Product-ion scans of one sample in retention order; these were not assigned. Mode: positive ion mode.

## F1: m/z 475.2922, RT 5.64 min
104.9582 Th, 3;
110.0375 Th, 4;
147.0898 Th, 4;
174.9870 Th, 2;
251.0295 Th, 100;
252.0331 Th, 9;
253.0363 Th, 2;
307.0949 Th, 76;
308.0978 Th, 20;
309.1011 Th, 4;
363.1620 Th, 47;
364.1642 Th, 11;
365.1640 Th, 2

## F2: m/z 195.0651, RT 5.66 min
69.0048 Th, 2;
83.0230 Th, 4;
98.0250 Th, 6;
109.0066 Th, 7;
110.0380 Th, 25;
111.0415 Th, 2;
123.0115 Th, 13;
124.0818 Th, 2;
138.0373 Th, 100;
139.0370 Th, 3;
154.0464 Th, 4;
195.0653 Th, 21

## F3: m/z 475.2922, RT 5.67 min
251.0294 Th, 100;
252.0328 Th, 16;
269.0437 Th, 2;
307.0958 Th, 68;
308.0992 Th, 17;
309.1055 Th, 3;
363.1619 Th, 49;
364.1628 Th, 10;
365.1687 Th, 2

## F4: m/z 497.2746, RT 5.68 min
64.9369 Th, 3;
90.9402 Th, 3;
104.9582 Th, 6;
129.0746 Th, 4;
155.0542 Th, 3;
186.9736 Th, 3;
224.2150 Th, 3;
280.2779 Th, 4;
352.3087 Th, 3;
385.1484 Th, 7;
441.2081 Th, 36;
442.2141 Th, 13;
497.2738 Th, 100

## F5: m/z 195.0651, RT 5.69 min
69.0042 Th, 3;
83.0231 Th, 8;
98.0247 Th, 4;
109.0062 Th, 5;
110.0379 Th, 27;
123.0118 Th, 17;
124.0801 Th, 2;
138.0373 Th, 100;
139.0397 Th, 3;
154.0483 Th, 3;
195.0654 Th, 25

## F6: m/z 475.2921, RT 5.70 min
104.9574 Th, 2;
229.1342 Th, 2;
251.0291 Th, 100;
252.0331 Th, 11;
269.0385 Th, 2;
307.0957 Th, 78;
308.0993 Th, 19;
325.1069 Th, 3;
363.1624 Th, 45;
364.1655 Th, 13;
365.1680 Th, 2;
419.2276 Th, 5

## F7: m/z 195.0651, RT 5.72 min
69.0041 Th, 3;
70.0255 Th, 4;
83.0229 Th, 8;
98.0243 Th, 5;
109.0070 Th, 6;
110.0384 Th, 30;
123.0121 Th, 20;
124.0817 Th, 3;
138.0374 Th, 100;
139.0399 Th, 5;
154.0470 Th, 3;
195.0651 Th, 29

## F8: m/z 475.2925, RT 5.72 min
104.9590 Th, 5;
172.9556 Th, 3;
186.9707 Th, 3;
223.1308 Th, 2;
229.1318 Th, 4;
251.0293 Th, 100;
252.0322 Th, 14;
307.0957 Th, 79;
308.0986 Th, 16;
363.1609 Th, 52;
364.1652 Th, 14;
365.1624 Th, 5;
419.2285 Th, 2

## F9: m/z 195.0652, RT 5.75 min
69.0041 Th, 2;
70.0266 Th, 2;
83.0239 Th, 6;
98.0252 Th, 5;
109.0061 Th, 4;
110.0379 Th, 26;
123.0115 Th, 14;
124.0804 Th, 2;
138.0370 Th, 100;
139.0389 Th, 4;
154.0469 Th, 3;
195.0651 Th, 22

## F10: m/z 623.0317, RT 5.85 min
269.9203 Th, 6;
289.9291 Th, 7;
331.9422 Th, 13;
351.9514 Th, 9;
393.9620 Th, 25;
413.9688 Th, 15;
415.9657 Th, 14;
455.9823 Th, 21;
475.9883 Th, 26;
477.9840 Th, 37;
540.0035 Th, 100;
541.0062 Th, 12;
558.0146 Th, 35;
623.0317 Th, 74

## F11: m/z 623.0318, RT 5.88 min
289.9277 Th, 8;
331.9441 Th, 11;
351.9482 Th, 11;
393.9617 Th, 26;
413.9707 Th, 14;
415.9655 Th, 16;
455.9825 Th, 21;
457.9788 Th, 10;
475.9894 Th, 25;
477.9838 Th, 37;
540.0027 Th, 100;
541.0083 Th, 10;
558.0146 Th, 29;
623.0319 Th, 81

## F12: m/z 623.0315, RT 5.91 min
289.9291 Th, 7;
331.9422 Th, 11;
351.9496 Th, 12;
393.9613 Th, 27;
413.9681 Th, 16;
415.9659 Th, 13;
455.9811 Th, 21;
457.9761 Th, 8;
475.9878 Th, 25;
477.9832 Th, 38;
540.0028 Th, 100;
541.0023 Th, 11;
558.0133 Th, 36;
623.0312 Th, 84

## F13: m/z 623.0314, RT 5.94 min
289.9295 Th, 6;
331.9408 Th, 15;
351.9477 Th, 8;
393.9612 Th, 24;
413.9702 Th, 13;
415.9659 Th, 15;
455.9836 Th, 22;
457.9753 Th, 7;
475.9875 Th, 23;
477.9838 Th, 44;
540.0026 Th, 100;
541.0056 Th, 12;
558.0168 Th, 34;
623.0320 Th, 88

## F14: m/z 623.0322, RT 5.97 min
289.9283 Th, 7;
331.9413 Th, 16;
351.9510 Th, 9;
393.9623 Th, 26;
413.9694 Th, 15;
415.9661 Th, 14;
455.9823 Th, 22;
457.9767 Th, 7;
475.9894 Th, 19;
477.9851 Th, 42;
540.0040 Th, 100;
541.0083 Th, 9;
558.0144 Th, 32;
623.0316 Th, 81

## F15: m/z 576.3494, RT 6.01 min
70.0251 Th, 9;
110.0378 Th, 36;
116.0390 Th, 12;
138.0362 Th, 9;
178.1106 Th, 27;
183.1266 Th, 81;
206.1087 Th, 8;
211.1241 Th, 61;
212.1236 Th, 11;
223.1359 Th, 100;
224.1407 Th, 8;
229.1346 Th, 8;
251.1324 Th, 63;
326.1947 Th, 20

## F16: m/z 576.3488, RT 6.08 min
110.0380 Th, 27;
116.0384 Th, 14;
138.0395 Th, 9;
178.1086 Th, 22;
183.1257 Th, 65;
206.1070 Th, 9;
211.1220 Th, 67;
212.1255 Th, 15;
223.1349 Th, 100;
229.1331 Th, 16;
251.1329 Th, 78;
252.1348 Th, 17;
324.2184 Th, 8;
326.1980 Th, 29

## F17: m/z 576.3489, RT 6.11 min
110.0381 Th, 40;
116.0387 Th, 23;
178.1083 Th, 38;
183.1263 Th, 71;
184.1292 Th, 7;
211.1241 Th, 72;
212.1278 Th, 7;
223.1359 Th, 100;
224.1392 Th, 12;
229.1351 Th, 18;
251.1325 Th, 68;
252.1371 Th, 15;
326.1938 Th, 23;
576.3461 Th, 8

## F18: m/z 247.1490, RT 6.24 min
107.0264 Th, 9;
120.0500 Th, 8;
124.0568 Th, 100;
125.0582 Th, 14;
148.0593 Th, 27;
154.0459 Th, 8;
165.0915 Th, 5

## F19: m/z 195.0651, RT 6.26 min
83.0224 Th, 6;
98.0239 Th, 2;
109.0051 Th, 6;
110.0380 Th, 26;
111.0247 Th, 2;
123.0108 Th, 24;
138.0367 Th, 100;
139.0390 Th, 6;
154.0478 Th, 3;
195.0650 Th, 31

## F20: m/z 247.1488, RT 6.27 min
107.0271 Th, 7;
120.0515 Th, 9;
124.0565 Th, 100;
125.0599 Th, 11;
148.0598 Th, 20;
149.0630 Th, 4;
154.0471 Th, 8;
165.0867 Th, 4

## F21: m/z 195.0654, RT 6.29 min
70.0258 Th, 3;
83.0227 Th, 8;
84.0240 Th, 3;
98.0243 Th, 4;
109.0071 Th, 5;
110.0389 Th, 27;
111.0238 Th, 3;
111.0437 Th, 2;
123.0122 Th, 18;
138.0371 Th, 100;
139.0414 Th, 5;
154.0469 Th, 6;
169.1079 Th, 4;
195.0656 Th, 25

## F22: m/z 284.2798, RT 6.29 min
88.0392 Th, 12;
95.0497 Th, 5;
102.0563 Th, 10;
110.0392 Th, 13;
186.1607 Th, 6;
284.2787 Th, 100

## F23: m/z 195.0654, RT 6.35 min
70.0254 Th, 5;
83.0222 Th, 9;
98.0253 Th, 7;
109.0059 Th, 5;
110.0384 Th, 21;
123.0119 Th, 14;
124.0797 Th, 2;
138.0368 Th, 100;
139.0388 Th, 6;
151.0711 Th, 3;
195.0651 Th, 27

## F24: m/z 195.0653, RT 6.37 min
69.0064 Th, 2;
70.0260 Th, 3;
83.0232 Th, 11;
98.0250 Th, 3;
109.0058 Th, 2;
110.0384 Th, 25;
123.0117 Th, 15;
124.0835 Th, 3;
138.0373 Th, 100;
139.0388 Th, 4;
154.0479 Th, 3;
195.0655 Th, 24

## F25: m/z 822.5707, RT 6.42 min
175.1067 Th, 2;
186.1005 Th, 3;
198.9519 Th, 4;
214.9475 Th, 2;
228.9641 Th, 2;
438.2806 Th, 5;
447.2896 Th, 3;
679.4750 Th, 2;
787.0626 Th, 3;
795.5480 Th, 3;
808.5441 Th, 3;
820.0522 Th, 7;
821.0513 Th, 2;
822.5699 Th, 100

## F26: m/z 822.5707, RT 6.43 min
186.0996 Th, 3;
214.9497 Th, 3;
380.2330 Th, 3;
389.2450 Th, 3;
438.2803 Th, 3;
496.8264 Th, 3;
519.2569 Th, 4;
525.3558 Th, 3;
685.4290 Th, 3;
819.4680 Th, 2;
819.8061 Th, 4;
820.0536 Th, 3;
820.2910 Th, 3;
822.5693 Th, 100

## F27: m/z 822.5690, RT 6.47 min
117.0593 Th, 4;
214.9478 Th, 3;
351.2130 Th, 5;
409.7529 Th, 3;
447.2841 Th, 5;
467.3018 Th, 3;
554.3694 Th, 3;
641.4294 Th, 3;
685.4413 Th, 3;
739.4535 Th, 3;
753.4673 Th, 3;
820.0516 Th, 6;
820.5582 Th, 5;
822.5715 Th, 100

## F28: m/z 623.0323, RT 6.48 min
289.9282 Th, 9;
329.9475 Th, 7;
331.9416 Th, 12;
351.9493 Th, 8;
393.9619 Th, 23;
413.9691 Th, 14;
415.9629 Th, 13;
455.9822 Th, 20;
475.9884 Th, 24;
477.9831 Th, 37;
540.0038 Th, 100;
541.0089 Th, 6;
558.0145 Th, 33;
623.0314 Th, 73

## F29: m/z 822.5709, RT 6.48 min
117.0589 Th, 2;
186.0995 Th, 4;
215.1235 Th, 3;
519.2524 Th, 2;
554.3805 Th, 3;
583.3874 Th, 3;
612.4118 Th, 4;
685.4421 Th, 3;
739.4366 Th, 3;
809.2869 Th, 3;
819.5610 Th, 4;
820.3184 Th, 6;
820.5527 Th, 3;
822.5677 Th, 100

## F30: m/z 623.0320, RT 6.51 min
289.9292 Th, 11;
331.9442 Th, 17;
351.9502 Th, 9;
393.9617 Th, 21;
413.9689 Th, 20;
415.9661 Th, 16;
455.9821 Th, 23;
457.9754 Th, 9;
475.9879 Th, 23;
477.9844 Th, 37;
540.0043 Th, 100;
541.0072 Th, 8;
558.0138 Th, 38;
623.0312 Th, 71

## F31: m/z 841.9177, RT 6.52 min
117.0611 Th, 4;
214.9466 Th, 5;
228.9629 Th, 6;
409.2570 Th, 3;
505.3456 Th, 4;
554.3712 Th, 4;
607.3986 Th, 3;
809.0552 Th, 3;
822.2329 Th, 43;
822.5693 Th, 46;
822.9006 Th, 34;
823.2349 Th, 15;
823.5892 Th, 4;
841.9189 Th, 100

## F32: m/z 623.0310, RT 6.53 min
289.9292 Th, 11;
331.9402 Th, 15;
351.9491 Th, 12;
393.9617 Th, 28;
413.9714 Th, 17;
415.9642 Th, 14;
455.9829 Th, 22;
457.9778 Th, 9;
475.9879 Th, 26;
477.9833 Th, 38;
540.0040 Th, 100;
541.0067 Th, 10;
558.0146 Th, 38;
623.0309 Th, 84

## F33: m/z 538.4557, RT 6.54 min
172.9536 Th, 7;
268.2816 Th, 17;
280.2862 Th, 52;
281.2831 Th, 14;
282.2645 Th, 15;
322.3349 Th, 7;
336.3516 Th, 92;
337.3537 Th, 26;
379.3599 Th, 24;
380.3612 Th, 8;
393.3739 Th, 20;
394.3757 Th, 10;
425.3661 Th, 100;
426.3709 Th, 45

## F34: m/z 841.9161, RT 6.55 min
99.0459 Th, 5;
157.0794 Th, 4;
342.2063 Th, 3;
438.2844 Th, 4;
445.2667 Th, 4;
467.3039 Th, 5;
554.8630 Th, 4;
808.7921 Th, 6;
822.2310 Th, 45;
822.5721 Th, 71;
822.9033 Th, 41;
823.2454 Th, 16;
823.5660 Th, 10;
841.9185 Th, 100

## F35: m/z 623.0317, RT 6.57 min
289.9280 Th, 9;
331.9401 Th, 15;
351.9502 Th, 12;
393.9616 Th, 24;
413.9701 Th, 15;
415.9638 Th, 15;
455.9824 Th, 26;
457.9820 Th, 7;
475.9895 Th, 23;
477.9837 Th, 38;
540.0028 Th, 100;
541.0067 Th, 10;
558.0155 Th, 30;
623.0310 Th, 91

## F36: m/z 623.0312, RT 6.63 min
287.9348 Th, 7;
331.9422 Th, 13;
351.9517 Th, 12;
393.9607 Th, 26;
413.9702 Th, 17;
415.9654 Th, 13;
455.9809 Th, 23;
475.9868 Th, 22;
477.9838 Th, 38;
540.0041 Th, 100;
541.0059 Th, 9;
558.0153 Th, 36;
620.4111 Th, 11;
623.0301 Th, 88

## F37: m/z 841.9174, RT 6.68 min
380.2386 Th, 2;
525.3508 Th, 2;
554.3654 Th, 4;
809.0339 Th, 2;
821.5621 Th, 2;
822.2329 Th, 33;
822.5685 Th, 42;
822.9061 Th, 24;
823.2385 Th, 12;
823.3134 Th, 2;
823.5731 Th, 5;
823.8093 Th, 3;
839.2960 Th, 2;
841.9175 Th, 100

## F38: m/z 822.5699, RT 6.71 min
117.0586 Th, 1;
157.0757 Th, 1;
409.7660 Th, 1;
583.3922 Th, 1;
685.4363 Th, 1;
808.5457 Th, 1;
809.0523 Th, 2;
809.8036 Th, 1;
819.5468 Th, 2;
819.8033 Th, 3;
820.0585 Th, 3;
820.2988 Th, 3;
820.5558 Th, 2;
822.5693 Th, 100

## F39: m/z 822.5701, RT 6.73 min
447.2908 Th, 2;
525.3402 Th, 2;
554.3651 Th, 2;
737.5089 Th, 2;
739.4614 Th, 1;
808.7885 Th, 2;
809.0491 Th, 2;
809.2899 Th, 1;
819.8039 Th, 3;
820.0522 Th, 2;
820.3088 Th, 2;
820.5557 Th, 3;
820.8079 Th, 2;
822.5706 Th, 100

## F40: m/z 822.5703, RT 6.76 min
175.1061 Th, 1;
467.3010 Th, 2;
496.3235 Th, 1;
554.3708 Th, 1;
583.3895 Th, 1;
685.4323 Th, 1;
808.7926 Th, 3;
809.0471 Th, 2;
819.5389 Th, 1;
819.8079 Th, 2;
820.0469 Th, 2;
820.3110 Th, 2;
821.0460 Th, 1;
822.5703 Th, 100

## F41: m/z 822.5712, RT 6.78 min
467.2991 Th, 2;
467.8031 Th, 1;
583.3855 Th, 2;
685.4335 Th, 1;
808.7919 Th, 1;
809.0441 Th, 1;
809.2935 Th, 2;
819.5500 Th, 1;
819.8063 Th, 2;
820.0516 Th, 2;
820.3055 Th, 3;
820.5381 Th, 2;
820.8154 Th, 1;
822.5699 Th, 100

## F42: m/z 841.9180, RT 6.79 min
389.2412 Th, 1;
409.2577 Th, 2;
467.2991 Th, 2;
554.3694 Th, 1;
808.5413 Th, 1;
808.7888 Th, 2;
809.5452 Th, 1;
822.2364 Th, 23;
822.5690 Th, 35;
822.9015 Th, 23;
823.2388 Th, 12;
823.3063 Th, 2;
823.5708 Th, 6;
841.9172 Th, 100

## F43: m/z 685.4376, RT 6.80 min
172.9564 Th, 1;
176.0449 Th, 1;
186.9678 Th, 1;
214.9454 Th, 1;
228.9673 Th, 1;
230.0894 Th, 1;
243.1136 Th, 1;
421.1177 Th, 1;
519.2582 Th, 2;
683.4565 Th, 1;
685.4371 Th, 100

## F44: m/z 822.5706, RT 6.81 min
117.0607 Th, 2;
186.1011 Th, 1;
389.2428 Th, 1;
467.3008 Th, 1;
525.3472 Th, 1;
554.8705 Th, 1;
685.4366 Th, 2;
809.0541 Th, 2;
819.5532 Th, 1;
819.8026 Th, 2;
820.0555 Th, 2;
820.3015 Th, 1;
820.5569 Th, 2;
822.5704 Th, 100

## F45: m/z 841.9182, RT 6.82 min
438.2784 Th, 2;
467.3046 Th, 2;
496.3298 Th, 2;
525.3494 Th, 2;
809.0457 Th, 2;
809.2861 Th, 2;
822.2358 Th, 24;
822.5699 Th, 31;
822.9048 Th, 19;
823.2363 Th, 12;
823.5711 Th, 6;
823.9072 Th, 3;
838.5682 Th, 2;
841.9181 Th, 100

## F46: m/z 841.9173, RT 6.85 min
438.2826 Th, 2;
467.3040 Th, 2;
797.7916 Th, 2;
798.0420 Th, 1;
809.0446 Th, 2;
809.5477 Th, 1;
822.2363 Th, 21;
822.5693 Th, 33;
822.9041 Th, 18;
823.0591 Th, 2;
823.2391 Th, 10;
823.5743 Th, 4;
823.9028 Th, 1;
841.9185 Th, 100

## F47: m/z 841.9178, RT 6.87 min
438.2858 Th, 2;
583.3904 Th, 2;
808.8002 Th, 2;
809.0515 Th, 2;
809.2931 Th, 2;
822.2350 Th, 26;
822.5703 Th, 37;
822.9055 Th, 20;
823.2395 Th, 11;
823.5710 Th, 7;
823.8120 Th, 2;
823.9095 Th, 2;
839.2900 Th, 2;
841.9171 Th, 100

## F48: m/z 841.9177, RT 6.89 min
117.0600 Th, 2;
467.3068 Th, 2;
583.3842 Th, 2;
797.7852 Th, 2;
798.2844 Th, 2;
822.2347 Th, 22;
822.5715 Th, 28;
822.9033 Th, 20;
823.0620 Th, 2;
823.2384 Th, 11;
823.3028 Th, 2;
823.5671 Th, 6;
839.5424 Th, 2;
841.9174 Th, 100

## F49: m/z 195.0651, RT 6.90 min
83.0246 Th, 10;
98.0255 Th, 6;
109.0045 Th, 5;
110.0379 Th, 30;
123.0109 Th, 21;
138.0368 Th, 100;
139.0393 Th, 7;
151.0722 Th, 3;
154.0446 Th, 5;
195.0645 Th, 28

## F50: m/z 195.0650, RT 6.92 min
83.0225 Th, 8;
109.0059 Th, 7;
110.0387 Th, 23;
111.0211 Th, 3;
123.0109 Th, 14;
138.0366 Th, 100;
154.0462 Th, 3;
195.0652 Th, 39

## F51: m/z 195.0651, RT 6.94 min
70.0264 Th, 2;
83.0222 Th, 9;
109.0069 Th, 4;
110.0395 Th, 19;
111.0247 Th, 3;
123.0118 Th, 23;
124.0824 Th, 4;
138.0373 Th, 100;
139.0400 Th, 2;
195.0666 Th, 19

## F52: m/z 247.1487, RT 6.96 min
80.9121 Th, 4;
83.0234 Th, 5;
107.0273 Th, 12;
124.0556 Th, 100;
125.0579 Th, 7;
148.0592 Th, 26;
149.0634 Th, 4;
165.0859 Th, 12;
166.9810 Th, 4

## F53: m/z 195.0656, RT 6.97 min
83.0226 Th, 6;
97.0060 Th, 3;
98.0267 Th, 5;
108.0495 Th, 3;
110.0378 Th, 17;
123.0117 Th, 12;
138.0373 Th, 100;
139.0424 Th, 6;
178.0963 Th, 3;
195.0652 Th, 37

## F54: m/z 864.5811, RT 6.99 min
822.2358 Th, 17;
822.5711 Th, 23;
822.9027 Th, 19;
841.2446 Th, 14;
841.5803 Th, 88;
841.9180 Th, 100;
842.2510 Th, 73;
842.5845 Th, 38;
842.9224 Th, 16;
860.9306 Th, 63;
861.2625 Th, 99;
861.5976 Th, 80;
861.9370 Th, 43;
862.2660 Th, 18

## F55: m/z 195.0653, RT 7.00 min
83.0227 Th, 11;
109.0061 Th, 7;
110.0385 Th, 32;
111.0222 Th, 4;
123.0129 Th, 13;
138.0369 Th, 100;
139.0408 Th, 5;
151.0694 Th, 3;
154.0445 Th, 4;
179.1074 Th, 3;
195.0648 Th, 23

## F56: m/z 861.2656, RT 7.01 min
822.9115 Th, 6;
841.2409 Th, 13;
841.5822 Th, 82;
841.9180 Th, 87;
842.2499 Th, 67;
842.5854 Th, 32;
842.9220 Th, 16;
845.5640 Th, 8;
857.2606 Th, 6;
857.5930 Th, 10;
857.9343 Th, 6;
858.0652 Th, 5;
859.5781 Th, 9;
861.2625 Th, 100

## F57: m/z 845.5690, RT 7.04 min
822.2341 Th, 24;
822.5706 Th, 29;
822.9058 Th, 20;
823.2361 Th, 10;
823.5703 Th, 4;
841.5850 Th, 33;
841.9171 Th, 100;
842.2529 Th, 90;
842.5868 Th, 50;
842.9221 Th, 21;
843.2565 Th, 8;
843.5947 Th, 3;
845.5706 Th, 5

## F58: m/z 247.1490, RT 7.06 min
80.9095 Th, 3;
83.0242 Th, 7;
107.0268 Th, 11;
124.0561 Th, 100;
125.0591 Th, 10;
148.0602 Th, 26;
165.0889 Th, 6

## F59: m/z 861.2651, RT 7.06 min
823.5635 Th, 6;
841.2376 Th, 10;
841.5807 Th, 75;
841.9180 Th, 100;
842.2504 Th, 58;
842.5872 Th, 27;
842.9197 Th, 14;
843.2551 Th, 6;
845.3164 Th, 6;
845.5670 Th, 7;
857.2648 Th, 9;
857.6002 Th, 8;
859.5848 Th, 14;
861.2659 Th, 91

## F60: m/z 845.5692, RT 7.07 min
822.2343 Th, 20;
822.5696 Th, 25;
822.9040 Th, 17;
823.2388 Th, 10;
823.5705 Th, 3;
841.5819 Th, 32;
841.9171 Th, 100;
842.2518 Th, 93;
842.5869 Th, 49;
842.9214 Th, 21;
843.2559 Th, 7;
845.5699 Th, 5

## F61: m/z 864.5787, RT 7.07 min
822.2327 Th, 13;
822.5743 Th, 20;
841.2498 Th, 12;
841.5828 Th, 82;
841.9164 Th, 91;
842.2531 Th, 75;
842.5860 Th, 42;
842.9154 Th, 13;
860.5919 Th, 9;
860.9305 Th, 72;
861.2650 Th, 100;
861.5973 Th, 78;
861.9344 Th, 41;
862.2692 Th, 20

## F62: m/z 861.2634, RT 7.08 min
822.2269 Th, 6;
840.9141 Th, 7;
841.2461 Th, 10;
841.5840 Th, 69;
841.9161 Th, 100;
842.2511 Th, 73;
842.5842 Th, 36;
842.9242 Th, 12;
857.2579 Th, 9;
857.5918 Th, 10;
857.8036 Th, 6;
858.0513 Th, 6;
859.5812 Th, 7;
861.2647 Th, 100

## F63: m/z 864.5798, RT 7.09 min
822.2374 Th, 12;
822.5691 Th, 15;
822.9053 Th, 9;
840.9126 Th, 9;
841.5825 Th, 78;
841.9183 Th, 100;
842.2526 Th, 72;
842.5886 Th, 40;
842.9193 Th, 17;
860.9301 Th, 62;
861.2644 Th, 95;
861.5990 Th, 74;
861.9356 Th, 34;
862.2701 Th, 14

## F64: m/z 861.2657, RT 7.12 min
822.2350 Th, 9;
841.2509 Th, 7;
841.5851 Th, 77;
841.9178 Th, 100;
842.2521 Th, 75;
842.5858 Th, 35;
842.9179 Th, 16;
843.2582 Th, 7;
845.5663 Th, 8;
857.2553 Th, 8;
857.5957 Th, 11;
857.9277 Th, 7;
859.5831 Th, 8;
861.2674 Th, 99

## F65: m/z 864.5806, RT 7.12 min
822.2330 Th, 9;
822.5716 Th, 11;
841.2461 Th, 9;
841.5831 Th, 81;
841.9165 Th, 92;
842.2531 Th, 68;
842.5862 Th, 36;
842.9172 Th, 20;
860.5891 Th, 10;
860.9310 Th, 60;
861.2640 Th, 100;
861.5988 Th, 82;
861.9346 Th, 37;
862.2672 Th, 17

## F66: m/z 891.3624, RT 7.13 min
415.1379 Th, 8;
822.5694 Th, 4;
822.9078 Th, 3;
841.5815 Th, 13;
841.9167 Th, 17;
842.2524 Th, 14;
842.5869 Th, 9;
842.9232 Th, 5;
845.3185 Th, 2;
860.9282 Th, 3;
861.2606 Th, 3;
871.0891 Th, 3;
871.6020 Th, 2;
891.3611 Th, 100

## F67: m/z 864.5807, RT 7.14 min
822.2343 Th, 9;
822.5756 Th, 12;
841.2419 Th, 9;
841.5854 Th, 79;
841.9196 Th, 99;
842.2535 Th, 74;
842.5878 Th, 42;
842.9213 Th, 22;
843.2594 Th, 11;
860.9311 Th, 79;
861.2662 Th, 100;
861.6002 Th, 84;
861.9363 Th, 43;
862.2676 Th, 19

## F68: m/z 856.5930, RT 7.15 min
409.2567 Th, 5;
636.9304 Th, 6;
831.5560 Th, 6;
831.9037 Th, 13;
832.2360 Th, 8;
834.5698 Th, 6;
838.0622 Th, 5;
841.2524 Th, 5;
841.5843 Th, 20;
841.9152 Th, 17;
842.2494 Th, 8;
842.5825 Th, 5;
845.3201 Th, 5;
856.5933 Th, 100

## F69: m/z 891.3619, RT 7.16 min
415.1347 Th, 7;
841.5797 Th, 7;
841.9177 Th, 10;
842.2534 Th, 10;
842.5877 Th, 5;
842.9225 Th, 3;
860.9328 Th, 2;
861.2650 Th, 2;
861.5952 Th, 2;
871.0954 Th, 2;
871.2717 Th, 2;
871.3388 Th, 2;
871.5988 Th, 2;
891.3612 Th, 100

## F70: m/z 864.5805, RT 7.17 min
822.2354 Th, 9;
822.5743 Th, 10;
841.2462 Th, 8;
841.5840 Th, 79;
841.9172 Th, 86;
842.2528 Th, 66;
842.5882 Th, 36;
842.9210 Th, 17;
860.5953 Th, 8;
860.9304 Th, 62;
861.2657 Th, 100;
861.6020 Th, 64;
861.9357 Th, 38;
862.2728 Th, 16

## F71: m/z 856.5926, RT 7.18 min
438.2849 Th, 6;
809.0435 Th, 7;
812.2913 Th, 6;
823.3156 Th, 9;
831.5621 Th, 6;
831.9108 Th, 6;
832.2298 Th, 8;
834.0618 Th, 5;
834.5643 Th, 5;
841.5839 Th, 13;
841.9186 Th, 15;
842.2534 Th, 7;
842.5851 Th, 8;
856.5917 Th, 100

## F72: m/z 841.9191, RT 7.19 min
438.2813 Th, 1;
447.2912 Th, 1;
797.5480 Th, 1;
798.2924 Th, 2;
822.2377 Th, 9;
822.5713 Th, 11;
822.9057 Th, 8;
823.0539 Th, 1;
823.2451 Th, 3;
823.5668 Th, 3;
823.8136 Th, 2;
824.0497 Th, 1;
838.3144 Th, 2;
841.9185 Th, 100

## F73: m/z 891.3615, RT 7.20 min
415.1347 Th, 6;
822.5745 Th, 3;
841.5844 Th, 16;
841.9185 Th, 23;
842.2543 Th, 20;
842.5900 Th, 14;
842.9264 Th, 3;
861.2607 Th, 6;
861.6042 Th, 5;
871.0941 Th, 3;
871.2653 Th, 5;
871.3421 Th, 3;
871.5953 Th, 5;
891.3601 Th, 100

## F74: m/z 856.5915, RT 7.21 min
554.8694 Th, 5;
583.3932 Th, 5;
798.5458 Th, 6;
809.2999 Th, 6;
812.8091 Th, 5;
823.3103 Th, 5;
823.5513 Th, 6;
831.9066 Th, 5;
841.2473 Th, 5;
841.5853 Th, 14;
841.9193 Th, 13;
842.2592 Th, 6;
842.5907 Th, 7;
856.5932 Th, 100

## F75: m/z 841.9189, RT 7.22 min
409.2569 Th, 1;
438.2853 Th, 1;
467.3034 Th, 1;
797.5357 Th, 1;
798.2941 Th, 1;
822.2347 Th, 7;
822.5704 Th, 11;
822.9037 Th, 6;
823.0582 Th, 1;
823.2395 Th, 4;
823.3064 Th, 2;
823.5647 Th, 3;
823.8056 Th, 2;
841.9178 Th, 100

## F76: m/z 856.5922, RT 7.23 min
438.2832 Th, 6;
438.7830 Th, 7;
823.5662 Th, 7;
831.5680 Th, 11;
831.9128 Th, 6;
832.2370 Th, 8;
832.5706 Th, 6;
834.0690 Th, 6;
834.3170 Th, 6;
841.5839 Th, 10;
841.9187 Th, 22;
842.2488 Th, 9;
853.5828 Th, 9;
856.5906 Th, 100

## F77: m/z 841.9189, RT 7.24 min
438.2823 Th, 1;
467.3058 Th, 1;
797.7866 Th, 2;
798.0402 Th, 1;
798.2945 Th, 1;
822.2333 Th, 7;
822.5710 Th, 8;
822.9042 Th, 5;
823.2385 Th, 3;
823.3076 Th, 2;
823.5660 Th, 3;
823.8089 Th, 2;
824.0533 Th, 1;
841.9179 Th, 100

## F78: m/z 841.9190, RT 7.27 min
447.2888 Th, 1;
496.3272 Th, 1;
797.7847 Th, 1;
798.0444 Th, 2;
798.2889 Th, 1;
822.2350 Th, 6;
822.5714 Th, 8;
822.9047 Th, 6;
823.0565 Th, 1;
823.2399 Th, 2;
823.3120 Th, 2;
823.5595 Th, 3;
823.8094 Th, 1;
841.9194 Th, 100

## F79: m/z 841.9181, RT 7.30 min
438.2809 Th, 1;
447.2819 Th, 1;
525.3478 Th, 1;
797.7949 Th, 2;
798.0381 Th, 1;
822.2385 Th, 4;
822.5714 Th, 6;
822.9097 Th, 4;
823.2365 Th, 2;
823.3040 Th, 2;
823.5538 Th, 2;
823.8047 Th, 2;
824.0604 Th, 2;
841.9170 Th, 100

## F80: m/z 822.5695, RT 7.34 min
142.9198 Th, 3;
685.4376 Th, 9;
686.4365 Th, 3;
776.0158 Th, 3;
776.2700 Th, 3;
787.5349 Th, 3;
797.5542 Th, 3;
801.7886 Th, 3;
802.2855 Th, 3;
808.7978 Th, 3;
809.0498 Th, 4;
819.8074 Th, 3;
820.3104 Th, 3;
822.5687 Th, 100

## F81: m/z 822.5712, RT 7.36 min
525.3444 Th, 3;
685.4352 Th, 15;
686.4407 Th, 7;
752.5337 Th, 3;
776.0164 Th, 3;
776.2746 Th, 4;
786.5313 Th, 4;
787.0297 Th, 4;
802.0411 Th, 4;
809.0421 Th, 4;
820.3043 Th, 4;
820.5541 Th, 4;
820.7900 Th, 3;
822.5720 Th, 100

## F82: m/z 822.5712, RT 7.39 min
158.1276 Th, 4;
519.2559 Th, 5;
685.4355 Th, 16;
686.4411 Th, 5;
776.2728 Th, 5;
776.5205 Th, 4;
786.5386 Th, 4;
787.0350 Th, 6;
787.2808 Th, 4;
801.7922 Th, 5;
802.7728 Th, 4;
809.0468 Th, 4;
820.2971 Th, 4;
822.5697 Th, 100

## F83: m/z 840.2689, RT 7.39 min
438.2810 Th, 50;
525.3497 Th, 47;
798.0465 Th, 51;
798.2919 Th, 62;
822.2354 Th, 90;
822.5743 Th, 100;
822.9062 Th, 68;
823.3084 Th, 63;
823.5625 Th, 99;
824.0667 Th, 43;
837.8134 Th, 58;
838.0656 Th, 62;
838.3176 Th, 65;
838.5681 Th, 65

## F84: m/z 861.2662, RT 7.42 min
823.3047 Th, 4;
823.5674 Th, 5;
823.8134 Th, 4;
841.5837 Th, 64;
841.9178 Th, 87;
842.2539 Th, 59;
842.5876 Th, 34;
842.9229 Th, 15;
857.2570 Th, 6;
857.5900 Th, 6;
857.8047 Th, 3;
857.9290 Th, 4;
859.5759 Th, 5;
861.2660 Th, 100

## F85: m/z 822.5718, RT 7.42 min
158.1286 Th, 4;
254.9642 Th, 3;
438.2826 Th, 3;
685.4364 Th, 15;
686.4421 Th, 8;
776.7711 Th, 4;
786.5390 Th, 4;
786.7887 Th, 3;
798.2909 Th, 3;
801.7878 Th, 4;
802.0485 Th, 3;
819.8085 Th, 5;
820.0419 Th, 3;
822.5706 Th, 100

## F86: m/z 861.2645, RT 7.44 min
798.0453 Th, 2;
823.3059 Th, 2;
823.5569 Th, 4;
823.8068 Th, 3;
841.5822 Th, 60;
841.9170 Th, 76;
842.2511 Th, 54;
842.5871 Th, 28;
842.9199 Th, 10;
843.2554 Th, 3;
857.2703 Th, 4;
857.6024 Th, 6;
859.5823 Th, 5;
861.2651 Th, 100

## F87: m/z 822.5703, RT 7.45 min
685.4354 Th, 26;
686.4412 Th, 12;
776.5212 Th, 5;
776.7756 Th, 5;
779.5203 Th, 4;
786.7728 Th, 5;
787.2792 Th, 4;
801.7894 Th, 5;
802.2806 Th, 4;
802.5343 Th, 4;
808.7919 Th, 5;
809.0415 Th, 4;
820.2938 Th, 6;
822.5684 Th, 100

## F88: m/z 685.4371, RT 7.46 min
104.9616 Th, 1;
158.9379 Th, 1;
172.9559 Th, 1;
176.0421 Th, 1;
184.8687 Th, 1;
214.9459 Th, 1;
228.9574 Th, 1;
254.9617 Th, 1;
519.2587 Th, 2;
683.3601 Th, 1;
685.4360 Th, 100

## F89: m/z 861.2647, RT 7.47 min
823.3055 Th, 3;
823.5555 Th, 5;
823.8067 Th, 3;
841.5826 Th, 63;
841.9180 Th, 89;
842.2505 Th, 58;
842.5857 Th, 27;
842.9207 Th, 10;
857.2648 Th, 4;
857.5950 Th, 5;
857.9263 Th, 2;
858.0535 Th, 3;
859.5800 Th, 7;
861.2646 Th, 100

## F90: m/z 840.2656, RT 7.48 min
438.2784 Th, 68;
554.3707 Th, 49;
798.2800 Th, 52;
822.2318 Th, 66;
822.5677 Th, 54;
823.0591 Th, 100;
823.3075 Th, 72;
823.5574 Th, 85;
823.8081 Th, 50;
837.5638 Th, 53;
837.8148 Th, 50;
838.0746 Th, 68;
838.3268 Th, 75;
838.5656 Th, 50

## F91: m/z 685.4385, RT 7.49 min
172.9559 Th, 1;
176.0416 Th, 1;
184.8642 Th, 1;
214.9485 Th, 1;
240.9487 Th, 1;
254.9645 Th, 1;
299.0493 Th, 1;
355.0626 Th, 1;
467.3013 Th, 1;
519.2575 Th, 1;
553.4499 Th, 1;
683.5247 Th, 1;
683.5674 Th, 1;
685.4380 Th, 100

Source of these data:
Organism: Paenibacillus
MS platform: impact HD
Preparation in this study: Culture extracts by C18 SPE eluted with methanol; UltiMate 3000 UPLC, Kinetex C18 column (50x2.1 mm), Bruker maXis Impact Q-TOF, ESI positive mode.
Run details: material: bacterial culture extract; time: 48 h; medium: BHI
Data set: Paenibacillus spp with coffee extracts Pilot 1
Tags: Paenibacillus, Coffee
